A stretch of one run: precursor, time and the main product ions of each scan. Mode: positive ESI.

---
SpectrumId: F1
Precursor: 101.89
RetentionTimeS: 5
m_z: [81.38, 90.31, 99.14]
abundance: [81, 100, 11]

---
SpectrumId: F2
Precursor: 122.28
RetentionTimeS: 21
m_z: [78.88, 80.82, 94.90, 100.93, 101.89, 103.76, 104.92, 109.87, 110.69]
abundance: [7, 9, 2, 14, 100, 2, 11, 17, 30]

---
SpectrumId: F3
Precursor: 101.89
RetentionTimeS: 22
m_z: [81.40, 90.30, 99.15]
abundance: [73, 100, 11]

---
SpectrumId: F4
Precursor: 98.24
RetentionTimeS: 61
m_z: [88.78, 89.40, 98.25]
abundance: [10, 85, 100]

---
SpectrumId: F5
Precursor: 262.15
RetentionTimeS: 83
m_z: [117.98, 129.91, 196.09, 216.08, 234.10, 244.08]
abundance: [10, 4, 2, 31, 46, 100]

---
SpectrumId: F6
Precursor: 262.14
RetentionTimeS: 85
m_z: [117.99, 129.93, 216.10, 234.05, 244.11]
abundance: [10, 5, 30, 43, 100]

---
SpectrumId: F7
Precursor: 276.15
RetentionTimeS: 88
m_z: [131.99, 144.05, 230.13, 248.15, 258.12]
abundance: [10, 3, 31, 38, 100]

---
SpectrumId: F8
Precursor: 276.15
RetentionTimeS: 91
m_z: [132.01, 144.04, 230.13, 248.19, 258.13]
abundance: [10, 3, 30, 40, 100]

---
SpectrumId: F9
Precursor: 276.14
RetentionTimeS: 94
m_z: [132.01, 144.05, 230.13, 248.17, 258.13]
abundance: [10, 3, 26, 36, 100]

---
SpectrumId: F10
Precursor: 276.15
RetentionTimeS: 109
m_z: [85.97, 131.94, 143.96, 230.10, 248.14, 258.14]
abundance: [2, 10, 5, 38, 47, 100]

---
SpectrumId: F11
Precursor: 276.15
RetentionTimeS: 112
m_z: [131.93, 144.08, 230.14, 248.18, 258.14]
abundance: [10, 3, 30, 42, 100]

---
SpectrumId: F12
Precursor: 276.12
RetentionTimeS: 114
m_z: [131.92, 143.94, 230.12, 248.17, 258.11]
abundance: [11, 4, 27, 35, 100]

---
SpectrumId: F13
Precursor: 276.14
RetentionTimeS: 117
m_z: [132.00, 144.04, 230.15, 248.17, 258.12]
abundance: [9, 3, 28, 36, 100]

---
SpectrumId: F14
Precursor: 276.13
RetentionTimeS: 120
m_z: [131.93, 144.06, 230.11, 248.11, 258.14]
abundance: [8, 3, 25, 33, 100]

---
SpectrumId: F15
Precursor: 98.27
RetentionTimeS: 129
m_z: [89.26, 98.39]
abundance: [100, 94]

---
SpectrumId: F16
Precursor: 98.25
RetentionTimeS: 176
m_z: [88.75, 89.38, 98.26]
abundance: [17, 68, 100]

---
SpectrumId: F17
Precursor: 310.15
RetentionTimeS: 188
m_z: [119.97, 131.94, 165.94, 178.08, 264.14, 282.12, 292.23]
abundance: [6, 3, 21, 7, 23, 17, 100]

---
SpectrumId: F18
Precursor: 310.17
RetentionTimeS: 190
m_z: [119.98, 131.99, 166.07, 178.03, 264.14, 282.20, 292.16]
abundance: [5, 2, 22, 7, 20, 15, 100]

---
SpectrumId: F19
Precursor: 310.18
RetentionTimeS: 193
m_z: [120.01, 131.98, 166.04, 177.95, 264.13, 282.12, 292.11]
abundance: [5, 2, 22, 7, 21, 17, 100]

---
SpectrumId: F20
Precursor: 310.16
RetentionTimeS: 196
m_z: [119.97, 132.02, 165.97, 177.97, 264.20, 282.17, 292.12]
abundance: [6, 2, 22, 8, 22, 16, 100]

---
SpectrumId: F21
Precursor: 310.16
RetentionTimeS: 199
m_z: [119.99, 131.91, 165.95, 178.03, 264.21, 282.14, 292.13]
abundance: [5, 3, 19, 7, 20, 16, 100]

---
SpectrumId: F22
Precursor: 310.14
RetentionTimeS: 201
m_z: [119.99, 132.02, 166.02, 177.99, 244.17, 264.11, 282.19, 292.13]
abundance: [5, 2, 21, 7, 3, 22, 16, 100]

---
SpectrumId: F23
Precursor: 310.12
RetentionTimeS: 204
m_z: [120.01, 131.89, 165.97, 178.04, 244.14, 264.14, 282.20, 292.20]
abundance: [5, 2, 21, 6, 4, 21, 16, 100]

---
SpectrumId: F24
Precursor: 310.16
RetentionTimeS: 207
m_z: [120.04, 131.97, 165.97, 178.08, 244.13, 264.10, 282.19, 292.13]
abundance: [4, 2, 21, 6, 3, 20, 17, 100]

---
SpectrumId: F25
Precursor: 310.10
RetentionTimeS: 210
m_z: [120.01, 131.97, 165.98, 178.04, 244.18, 264.20, 282.17, 292.12]
abundance: [5, 2, 21, 7, 4, 20, 16, 100]

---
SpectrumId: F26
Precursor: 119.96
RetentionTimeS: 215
m_z: [90.84, 92.90, 93.80, 102.94, 119.89]
abundance: [7, 100, 3, 41, 38]

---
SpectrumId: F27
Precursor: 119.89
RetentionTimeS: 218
m_z: [78.97, 92.81, 102.88, 119.94]
abundance: [3, 100, 64, 57]

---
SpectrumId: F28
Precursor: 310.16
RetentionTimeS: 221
m_z: [119.98, 131.98, 166.00, 178.03, 264.13, 282.12, 292.14]
abundance: [4, 2, 17, 7, 24, 18, 100]

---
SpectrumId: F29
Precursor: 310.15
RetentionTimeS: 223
m_z: [119.97, 131.98, 166.04, 178.06, 264.16, 282.20, 292.11]
abundance: [4, 2, 20, 7, 26, 15, 100]

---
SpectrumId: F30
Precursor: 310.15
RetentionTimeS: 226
m_z: [119.99, 132.00, 165.93, 178.05, 264.21, 282.10, 292.14]
abundance: [4, 2, 19, 6, 23, 17, 100]

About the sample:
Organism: Celastrus orbiculatus
Acquired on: Thermo LTQ
Study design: Fractions and isolated compounds from Celastrus orbiculatus were analysed by mass spectrometry, focusing on dihydroagarofuran sesquiterpenoids. No comparison between experimental groups is defined.
Data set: 20200424 Celastrace orbiculatus CBNU
Keywords: Dihydroagarofuran
